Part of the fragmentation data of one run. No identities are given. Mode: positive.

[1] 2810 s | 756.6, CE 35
293.2 / 37
309.5 / 18
331.7 / 32
350.3 / 19
364.4 / 8
368.4 / 4
451.7 / 5
476.4 / 59
494.3 / 70
502.5 / 100
504.2 / 7
515.2 / 14
520.4 / 30
534.5 / 10
538.9 / 5
545.0 / 9
554.4 / 47
573.6 / 89
601.4 / 97
602.4 / 3
605.6 / 10
607.8 / 45
615.7 / 6
639.1 / 47
653.4 / 7
656.5 / 7
657.4 / 25
679.5 / 10
697.4 / 35
713.5 / 8
720.4 / 21
739.3 / 40
740.7 / 21

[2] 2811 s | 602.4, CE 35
189.3 / 4
203.0 / 4
207.2 / 6
209.2 / 5
210.3 / 2
221.1 / 25
222.1 / 9
238.1 / 2
265.3 / 2
284.5 / 3
286.3 / 3
287.2 / 7
301.3 / 5
302.2 / 3
314.4 / 3
330.7 / 2
368.2 / 4
375.3 / 6
376.3 / 3
385.3 / 3
388.3 / 3
391.3 / 4
393.2 / 11
394.3 / 8
421.4 / 3
422.3 / 6
426.3 / 3
456.3 / 2
491.2 / 9
492.4 / 21
509.2 / 12
510.4 / 21
565.4 / 5
566.4 / 17
583.5 / 29
584.4 / 100

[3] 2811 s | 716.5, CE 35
575.4 / 100

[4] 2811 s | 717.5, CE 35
575.6 / 16
576.4 / 100

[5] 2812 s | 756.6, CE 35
306.3 / 35
328.1 / 12
417.7 / 28
453.6 / 7
460.4 / 25
466.8 / 39
474.4 / 11
476.3 / 40
494.3 / 75
502.3 / 47
504.0 / 40
527.4 / 77
538.7 / 36
559.5 / 31
573.5 / 54
601.4 / 46
605.3 / 22
614.6 / 43
615.3 / 15
615.9 / 66
624.1 / 18
632.4 / 7
678.8 / 16
711.7 / 8
715.7 / 46
734.3 / 100
738.5 / 11
739.8 / 72
740.6 / 25

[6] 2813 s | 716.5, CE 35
575.4 / 100

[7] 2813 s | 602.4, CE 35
195.2 / 3
203.2 / 3
207.1 / 6
209.3 / 4
221.2 / 22
222.2 / 9
223.3 / 3
247.4 / 3
275.3 / 3
283.3 / 3
285.3 / 3
286.3 / 3
287.3 / 5
288.4 / 3
301.3 / 6
302.3 / 5
375.2 / 3
376.2 / 4
393.2 / 10
394.3 / 11
403.3 / 4
421.3 / 3
422.4 / 5
426.3 / 3
454.3 / 3
491.3 / 11
492.4 / 22
509.4 / 17
510.4 / 31
528.4 / 3
546.5 / 3
548.4 / 5
565.2 / 3
566.3 / 15
583.5 / 47
584.3 / 100

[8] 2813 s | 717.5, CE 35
575.8 / 46
576.5 / 100

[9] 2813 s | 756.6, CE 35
217.3 / 4
256.3 / 5
319.0 / 23
332.2 / 3
377.1 / 12
381.9 / 15
393.9 / 28
435.1 / 12
443.2 / 6
458.8 / 15
474.5 / 4
476.2 / 63
478.2 / 11
490.7 / 22
492.3 / 12
494.1 / 19
502.3 / 100
504.8 / 14
520.2 / 16
543.0 / 10
550.4 / 10
558.8 / 14
571.1 / 38
601.3 / 16
602.1 / 8
609.6 / 14
627.3 / 26
644.5 / 4
658.4 / 21
710.1 / 97
712.2 / 9
713.3 / 31
730.8 / 7
735.0 / 43
738.5 / 52
740.4 / 30

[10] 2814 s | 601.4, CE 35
181.2 / 4
183.3 / 3
203.2 / 3
207.3 / 6
209.2 / 3
213.2 / 4
221.2 / 24
223.3 / 2
245.3 / 2
275.2 / 3
285.4 / 2
286.2 / 4
287.2 / 7
293.2 / 2
299.2 / 2
300.5 / 4
301.5 / 4
319.3 / 2
327.3 / 3
349.4 / 3
367.3 / 3
371.2 / 2
375.3 / 5
385.3 / 5
391.2 / 3
393.2 / 19
403.4 / 4
419.3 / 3
421.3 / 5
425.4 / 2
435.4 / 3
491.4 / 20
509.4 / 26
521.3 / 4
565.4 / 10
583.3 / 100

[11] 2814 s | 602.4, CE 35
181.2 / 2
183.1 / 3
207.2 / 4
209.3 / 3
213.1 / 4
221.2 / 23
222.2 / 8
236.3 / 3
265.2 / 2
266.4 / 2
275.3 / 2
285.3 / 2
287.3 / 5
300.6 / 4
301.3 / 7
302.2 / 3
319.2 / 2
365.3 / 3
367.3 / 2
375.4 / 4
378.2 / 4
390.3 / 3
391.3 / 4
393.3 / 4
394.3 / 11
404.3 / 3
422.3 / 4
425.4 / 4
426.3 / 3
491.1 / 4
492.2 / 13
509.4 / 8
510.4 / 24
548.3 / 3
566.4 / 13
584.4 / 100

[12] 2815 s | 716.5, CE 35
575.4 / 100

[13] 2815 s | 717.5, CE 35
575.6 / 16
576.5 / 100

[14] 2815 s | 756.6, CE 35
303.5 / 17
335.3 / 10
379.5 / 6
416.9 / 19
417.7 / 8
453.8 / 6
455.7 / 6
476.3 / 30
494.4 / 33
502.2 / 100
504.5 / 20
520.2 / 31
545.3 / 11
558.7 / 32
585.2 / 4
601.6 / 8
605.6 / 6
609.3 / 20
614.9 / 15
619.3 / 10
620.5 / 6
629.2 / 17
697.3 / 7
710.5 / 66
712.2 / 23
713.6 / 20
721.8 / 11
733.1 / 14
738.5 / 39

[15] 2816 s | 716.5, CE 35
575.4 / 100

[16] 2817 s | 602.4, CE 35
195.3 / 3
203.1 / 5
207.2 / 5
208.2 / 3
209.2 / 4
210.4 / 3
213.4 / 3
220.4 / 3
221.2 / 19
222.3 / 9
235.2 / 3
237.4 / 4
247.3 / 3
265.2 / 4
273.3 / 3
286.3 / 4
287.3 / 9
300.4 / 3
301.4 / 7
302.2 / 4
376.3 / 4
378.4 / 3
386.5 / 3
391.6 / 3
392.6 / 3
393.5 / 5
394.4 / 11
422.4 / 5
426.4 / 5
491.5 / 6
492.4 / 23
509.3 / 11
510.4 / 24
566.5 / 13
583.6 / 14
584.3 / 100

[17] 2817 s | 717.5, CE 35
575.6 / 15
576.4 / 100

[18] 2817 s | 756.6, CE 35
308.5 / 9
319.4 / 12
320.2 / 3
339.3 / 6
368.2 / 7
370.3 / 8
422.1 / 9
430.5 / 6
446.3 / 16
454.9 / 3
476.4 / 53
477.4 / 9
481.6 / 17
494.4 / 5
501.5 / 18
502.4 / 100
507.3 / 11
517.2 / 38
520.5 / 6
532.4 / 22
563.2 / 11
570.6 / 4
573.3 / 18
587.1 / 11
594.4 / 10
601.4 / 9
615.0 / 8
627.3 / 5
639.4 / 16
673.7 / 5
689.4 / 15
708.1 / 11
710.3 / 35
713.2 / 26
739.7 / 22
740.6 / 57

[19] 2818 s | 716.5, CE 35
575.4 / 100

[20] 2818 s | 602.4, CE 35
181.2 / 4
203.3 / 6
207.2 / 4
209.2 / 5
213.4 / 3
221.2 / 23
222.3 / 9
223.3 / 3
225.2 / 3
275.4 / 3
286.3 / 3
287.3 / 6
300.1 / 3
301.2 / 6
302.2 / 4
313.3 / 3
368.3 / 3
375.2 / 3
376.3 / 5
391.3 / 3
393.3 / 6
394.4 / 12
404.3 / 3
421.4 / 4
422.3 / 4
454.4 / 4
491.4 / 5
492.3 / 22
509.3 / 8
510.4 / 33
528.4 / 5
548.3 / 3
565.2 / 3
566.4 / 11
583.5 / 16
584.3 / 100

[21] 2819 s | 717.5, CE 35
575.7 / 26
576.5 / 100

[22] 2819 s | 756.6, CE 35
319.2 / 7
382.6 / 25
410.5 / 6
419.3 / 16
436.8 / 5
455.3 / 12
471.7 / 8
476.4 / 9
477.0 / 16
489.4 / 12
494.2 / 36
498.2 / 6
501.5 / 12
502.4 / 100
504.3 / 26
518.6 / 16
520.2 / 30
522.2 / 9
573.1 / 5
575.7 / 14
594.3 / 5
606.3 / 15
620.2 / 20
628.3 / 7
637.1 / 9
639.5 / 10
658.5 / 5
680.0 / 15
685.0 / 7
710.0 / 10
712.0 / 7
712.9 / 8
713.5 / 6
720.2 / 8
737.4 / 10
739.6 / 13

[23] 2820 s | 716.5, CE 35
575.4 / 100

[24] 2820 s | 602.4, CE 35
181.3 / 3
203.3 / 4
207.2 / 4
209.1 / 4
221.2 / 18
222.2 / 10
237.3 / 3
249.2 / 3
272.8 / 3
278.2 / 3
283.2 / 3
286.3 / 3
287.3 / 3
288.3 / 3
290.4 / 3
301.3 / 5
302.3 / 6
367.3 / 3
375.5 / 3
376.3 / 4
377.3 / 3
378.2 / 3
379.5 / 3
391.0 / 3
393.7 / 6
394.4 / 6
421.3 / 4
422.4 / 4
426.3 / 5
492.1 / 22
509.1 / 8
510.3 / 24
528.4 / 3
548.2 / 3
566.4 / 13
584.3 / 100

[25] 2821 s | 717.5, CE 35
575.6 / 18
576.4 / 100

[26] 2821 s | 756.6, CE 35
335.5 / 9
378.0 / 7
409.7 / 12
476.3 / 81
494.2 / 36
502.5 / 100
504.4 / 33
513.3 / 27
520.5 / 75
522.6 / 11
527.4 / 6
556.0 / 11
573.8 / 29
587.2 / 15
603.5 / 9
621.7 / 4
639.5 / 21
673.5 / 10
694.6 / 9
697.3 / 12
698.8 / 22
708.4 / 22
709.4 / 11
710.0 / 15
713.1 / 19
720.6 / 16
734.1 / 49
738.3 / 13
739.4 / 19
740.3 / 12

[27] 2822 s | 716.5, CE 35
575.4 / 100

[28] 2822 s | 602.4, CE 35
181.2 / 3
193.1 / 2
195.3 / 3
203.3 / 4
209.3 / 4
211.3 / 3
221.1 / 18
222.2 / 9
248.3 / 3
251.5 / 2
265.3 / 3
284.3 / 4
287.2 / 4
288.3 / 4
301.4 / 7
302.3 / 3
311.5 / 2
328.5 / 4
376.3 / 5
386.4 / 2
391.3 / 6
392.1 / 3
393.2 / 7
394.3 / 8
422.3 / 6
425.4 / 3
436.7 / 3
478.7 / 3
491.4 / 3
492.5 / 23
509.4 / 6
510.3 / 24
528.4 / 3
546.3 / 3
566.3 / 13
584.3 / 100

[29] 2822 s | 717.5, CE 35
575.6 / 21
576.5 / 100

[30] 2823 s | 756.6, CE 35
249.4 / 22
270.9 / 12
308.2 / 10
335.1 / 32
388.5 / 38
400.1 / 26
431.3 / 17
454.4 / 50
473.8 / 30
474.5 / 34
476.3 / 82
492.1 / 21
494.3 / 100
502.5 / 53
504.4 / 28
520.4 / 15
545.2 / 20
567.4 / 67
573.1 / 46
576.6 / 10
584.4 / 26
586.8 / 35
591.4 / 12
597.5 / 38
598.6 / 15
601.4 / 23
613.5 / 18
709.9 / 13
712.2 / 95
713.3 / 87
719.0 / 19
720.5 / 30
738.4 / 96
739.5 / 14
740.5 / 41
741.7 / 25

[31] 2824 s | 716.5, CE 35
575.4 / 100

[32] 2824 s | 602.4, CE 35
191.4 / 3
193.0 / 3
195.3 / 2
203.0 / 2
204.3 / 5
207.3 / 4
219.0 / 2
221.2 / 19
222.3 / 11
247.2 / 5
276.3 / 4
286.3 / 4
287.1 / 5
288.3 / 4
300.3 / 5
301.2 / 6
302.3 / 7
327.2 / 2
375.4 / 2
376.3 / 4
378.3 / 3
386.2 / 3
393.2 / 7
394.3 / 7
422.2 / 4
436.3 / 2
446.4 / 3
491.2 / 7
492.3 / 19
509.4 / 7
510.4 / 26
528.4 / 4
548.5 / 3
566.4 / 16
583.5 / 13
584.3 / 100

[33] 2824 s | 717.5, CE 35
575.6 / 20
576.4 / 100

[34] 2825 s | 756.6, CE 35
211.1 / 15
235.2 / 12
296.6 / 27
349.8 / 19
359.3 / 34
417.3 / 14
418.2 / 28
476.4 / 31
477.3 / 9
494.2 / 46
502.3 / 100
503.4 / 16
504.5 / 18
518.8 / 18
520.4 / 36
521.5 / 10
527.0 / 7
538.9 / 31
545.0 / 12
555.1 / 62
592.4 / 17
601.2 / 29
614.9 / 33
615.6 / 9
671.1 / 8
681.8 / 36
687.5 / 19
706.8 / 12
711.2 / 10
712.4 / 8
713.5 / 59
726.5 / 19
738.6 / 41
739.5 / 10
740.7 / 19
752.6 / 12

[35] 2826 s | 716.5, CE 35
575.5 / 100

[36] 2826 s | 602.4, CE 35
181.4 / 4
183.3 / 3
207.3 / 5
208.3 / 3
209.2 / 4
210.3 / 4
213.3 / 3
221.3 / 21
222.2 / 7
262.5 / 4
265.2 / 3
286.0 / 6
287.2 / 4
288.2 / 6
299.4 / 5
301.1 / 7
302.2 / 5
313.3 / 3
314.2 / 3
348.4 / 4
365.4 / 3
376.3 / 6
391.2 / 5
393.2 / 5
394.4 / 12
404.3 / 4
422.2 / 3
478.4 / 3
491.6 / 9
492.4 / 17
509.2 / 8
510.4 / 24
528.3 / 3
548.5 / 6
566.5 / 14
584.3 / 100

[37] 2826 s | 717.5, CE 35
575.6 / 16
576.4 / 100

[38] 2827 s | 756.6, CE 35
422.1 / 27
476.3 / 33
494.3 / 100
504.4 / 23
505.2 / 9
517.4 / 15
520.4 / 47
542.2 / 70
545.1 / 10
553.4 / 46
556.0 / 68
576.3 / 8
594.3 / 14
601.6 / 48
610.2 / 16
615.5 / 16
624.5 / 20
639.1 / 54
644.2 / 31
684.2 / 7
697.1 / 33
707.3 / 24
711.6 / 28
724.5 / 14
728.4 / 9
734.0 / 36
738.4 / 48
739.6 / 76
743.7 / 46

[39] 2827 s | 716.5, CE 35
575.3 / 100

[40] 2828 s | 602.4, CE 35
192.1 / 3
199.5 / 4
204.2 / 3
207.2 / 6
221.3 / 24
222.4 / 7
237.3 / 5
238.3 / 4
247.2 / 3
265.1 / 4
286.4 / 5
287.3 / 7
288.4 / 4
300.4 / 5
301.2 / 9
302.3 / 8
330.2 / 4
359.7 / 4
364.3 / 4
368.3 / 6
376.2 / 7
393.2 / 12
394.3 / 13
400.5 / 5
404.1 / 3
421.3 / 5
422.4 / 5
436.3 / 7
446.4 / 4
491.3 / 4
492.4 / 24
509.3 / 7
510.3 / 36
528.3 / 7
566.4 / 15
584.3 / 100

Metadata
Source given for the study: Spinacia oleracea
Instrument: LTQ-FT (Thermo Fisher Scientific)
Sample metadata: organism: Spinacia oleracea; tissue: leaf; cultivar: Nihon
Study: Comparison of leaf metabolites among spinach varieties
